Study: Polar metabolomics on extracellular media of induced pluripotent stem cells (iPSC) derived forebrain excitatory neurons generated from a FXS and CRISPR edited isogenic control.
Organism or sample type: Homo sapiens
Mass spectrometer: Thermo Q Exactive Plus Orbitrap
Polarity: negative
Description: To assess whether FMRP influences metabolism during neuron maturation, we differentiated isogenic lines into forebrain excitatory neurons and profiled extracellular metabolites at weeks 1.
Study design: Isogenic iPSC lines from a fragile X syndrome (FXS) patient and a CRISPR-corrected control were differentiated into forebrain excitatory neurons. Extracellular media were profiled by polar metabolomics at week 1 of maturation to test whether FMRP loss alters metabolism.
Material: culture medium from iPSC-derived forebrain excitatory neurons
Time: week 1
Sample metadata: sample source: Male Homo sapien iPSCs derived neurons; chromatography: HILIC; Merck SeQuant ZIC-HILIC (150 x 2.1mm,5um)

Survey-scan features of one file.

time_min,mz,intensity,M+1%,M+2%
3.31,93.019,7.4e4,-,-
3.31,131.932,5.6e4,-,-
3.31,148.070,4.8e4,-,-
3.31,217.084,4.4e4,-,-
3.31,162.041,4.1e4,-,-
3.31,139.006,3.8e4,-,-
3.34,72.992,7.2e4,-,-
3.34,194.905,6.0e4,-,-
3.34,76.987,5.4e4,-,-
3.34,201.041,5.2e4,-,-
3.34,140.071,4.2e4,-,-
3.36,165.077,2.2e5,-,-
3.36,170.081,1.3e5,-,-
3.36,100.003,7.2e4,-,-
3.36,155.045,5.1e4,-,-
3.36,93.027,4.6e4,-,-
3.36,174.086,4.4e4,-,-
3.36,110.071,3.4e4,-,-
3.39,117.020,2.1e5,-,-
3.39,215.057,6.7e4,-,-
3.39,109.003,6.7e4,-,-
3.39,460.062,6.5e4,-,-
3.39,211.097,5.2e4,-,-
3.39,254.105,5.1e4,-,-
3.39,124.014,4.4e4,-,-
3.39,179.093,4.1e4,-,-
3.39,84.044,3.9e4,-,-
3.39,123.038,3.8e4,-,-
3.41,95.979,4.6e4,-,-
3.41,136.039,4.2e4,-,-
3.41,192.088,4.2e4,-,-
3.41,124.039,4.2e4,-,-
3.44,99.008,5.3e4,-,-
3.44,157.086,4.4e4,-,-
3.46,151.039,3.9e4,-,-
3.46,164.021,3.4e4,-,-
3.48,117.020,1.7e5,-,-
3.48,165.018,5.6e4,-,-
3.48,174.030,5.5e4,-,-
3.48,129.045,5.5e4,-,-
3.48,276.101,4.5e4,-,-
3.48,119.048,4.4e4,-,-
3.48,215.105,4.4e4,-,-
3.48,175.098,4.3e4,-,-
3.48,254.116,4.0e4,-,-
3.48,173.065,3.8e4,-,-
3.51,103.998,5.2e4,-,-
3.51,111.044,3.8e4,-,-
3.51,92.974,3.4e4,-,-
3.53,71.013,7.2e4,-,-
3.53,143.070,5.0e4,-,-
3.53,112.984,3.8e4,-,-
3.53,157.086,3.6e4,-,-
3.58,117.055,4.9e4,-,-
3.58,140.071,3.5e4,-,-
3.58,188.939,3.4e4,-,-
3.60,72.008,5.8e4,-,-
3.60,164.890,4.1e4,-,-
3.60,145.059,4.1e4,-,-
3.60,248.973,3.7e4,-,-
3.63,163.050,3.7e4,-,-
3.63,128.071,3.7e4,-,-
3.65,117.020,1.8e5,-,-
3.65,106.043,7.3e4,-,-
3.65,141.030,6.3e4,-,-
3.65,206.068,5.1e4,-,-
3.65,175.025,4.7e4,-,-
3.65,112.003,4.6e4,-,-
3.65,176.065,4.4e4,-,-
3.65,99.055,3.6e4,-,-
3.68,76.987,6.5e4,-,-
3.68,124.014,4.8e4,-,-
3.68,119.048,4.4e4,-,-
3.68,192.088,4.4e4,-,-
3.70,468.129,2.5e5,19,-
3.70,93.045,1.5e5,-,-
3.70,165.030,4.8e4,-,-
3.70,131.090,3.8e4,-,-
3.70,103.029,3.7e4,-,-
3.70,95.979,3.7e4,-,-
3.70,147.075,3.6e4,-,-
3.73,263.077,7.2e4,5,-
3.73,214.109,5.0e4,-,-
3.73,186.067,3.5e4,-,-
3.75,133.991,2.1e5,-,-
3.75,174.086,4.5e4,-,-
3.75,160.014,3.8e4,-,-
3.75,230.041,4.1e4,-,-
3.77,138.055,1.1e5,-,-
3.77,113.023,6.3e4,-,-
3.77,125.071,4.9e4,-,-
3.77,83.032,4.4e4,-,-
3.77,220.101,3.4e4,-,-
3.80,100.998,1.1e5,-,-
3.80,137.940,5.0e4,-,-
3.80,194.056,4.2e4,-,-
3.82,345.126,1.6e5,22,-
3.82,166.050,1.6e5,-,-
3.82,93.019,7.3e4,-,-
3.82,206.068,5.4e4,-,-
3.82,84.044,5.1e4,-,-
3.82,124.059,4.5e4,-,-
3.82,344.130,4.5e4,-,-
3.82,151.014,4.2e4,-,-
3.82,164.034,4.0e4,-,-
3.85,117.020,2.5e5,-,-
3.85,177.041,1.5e5,-,-
3.85,115.014,1.4e5,-,-
3.85,97.003,1.2e5,-,-
3.85,79.029,1.0e5,-,-
3.85,207.088,9.0e4,-,-
3.85,227.068,9.0e4,-,-
3.85,215.104,7.9e4,-,-
3.85,188.082,6.9e4,-,-
3.85,122.060,6.8e4,-,-
3.85,214.109,6.4e4,-,-
3.85,168.077,5.7e4,-,-
3.85,176.065,5.7e4,-,-
3.85,141.020,5.7e4,-,-
3.85,197.057,5.5e4,-,-
3.85,201.041,5.4e4,-,-
3.85,120.032,5.3e4,-,-
3.85,250.085,5.2e4,-,-
3.85,127.014,5.1e4,-,-
3.85,171.030,5.1e4,-,-
3.85,163.025,4.7e4,-,-
3.85,162.041,4.6e4,-,-
3.85,112.003,4.2e4,-,-
3.85,204.052,4.1e4,-,-
3.85,175.098,4.1e4,-,-
3.85,85.039,4.0e4,-,-
3.85,284.127,3.9e4,-,-
3.85,221.068,3.7e4,-,-
3.85,173.065,3.5e4,-,-
3.85,228.100,3.3e4,-,-
3.85,233.104,3.3e4,-,-
3.85,224.069,3.2e4,-,-
3.87,163.070,4.8e4,-,-
3.89,144.066,1.5e5,-,-
3.89,259.055,4.4e4,-,-
3.92,224.104,1.4e5,-,-
3.92,106.036,9.2e4,-,-
3.92,108.044,8.0e4,-,-
3.92,100.984,7.4e4,-,-
3.92,116.034,7.3e4,-,-
3.92,216.052,7.3e4,-,-
3.92,176.093,6.9e4,-,-
3.92,195.067,6.4e4,-,-
3.92,192.077,5.9e4,-,-
3.92,192.088,5.3e4,-,-
3.92,296.127,5.2e4,-,-
3.92,103.998,5.0e4,-,-
3.92,273.111,4.9e4,-,-
3.92,211.081,4.8e4,-,-
3.92,124.039,4.6e4,-,-
3.92,147.075,4.6e4,-,-
3.92,188.046,4.4e4,-,-
3.92,271.132,4.1e4,-,-
3.94,170.046,1.1e5,-,-
3.94,170.072,6.5e4,-,-
3.94,215.068,6.5e4,-,-
3.94,148.070,6.1e4,-,-
3.94,168.041,5.8e4,-,-
3.94,199.098,5.5e4,-,-
3.94,214.092,4.6e4,-,-
3.94,198.041,4.4e4,-,-
3.94,123.038,4.3e4,-,-
3.94,174.086,4.2e4,-,-
3.94,110.071,4.0e4,-,-
3.94,229.092,4.0e4,-,-
3.94,192.041,3.6e4,-,-
3.97,117.020,2.0e5,-,-
3.97,255.089,7.0e4,-,-
3.97,136.039,5.8e4,-,-
3.97,190.081,5.5e4,-,-
3.97,94.037,5.1e4,-,-
3.97,134.059,4.6e4,-,-
3.97,256.096,4.3e4,-,-
3.97,279.112,3.6e4,-,-
3.99,185.154,3.6e4,-,-
3.99,103.029,3.4e4,-,-
3.99,170.081,3.4e4,-,-
3.99,182.056,3.3e4,-,-
4.01,136.990,6.9e4,-,-
4.01,164.057,5.4e4,-,-
4.01,205.092,5.4e4,-,-
4.01,71.013,3.4e4,-,-
4.04,228.932,9.5e4,-,-
4.04,165.019,4.3e4,-,-
4.04,188.939,3.6e4,-,-
4.04,80.010,3.6e4,-,-
4.06,206.046,8.7e4,-,-
4.06,334.897,3.3e4,-,-
4.06,151.039,3.1e4,-,-
4.09,162.959,1.4e5,-,-
4.09,189.089,6.9e4,-,-
4.09,168.049,6.3e4,-,-
4.09,122.966,6.0e4,-,-
4.09,217.109,4.2e4,-,-
4.09,134.059,3.3e4,-,-
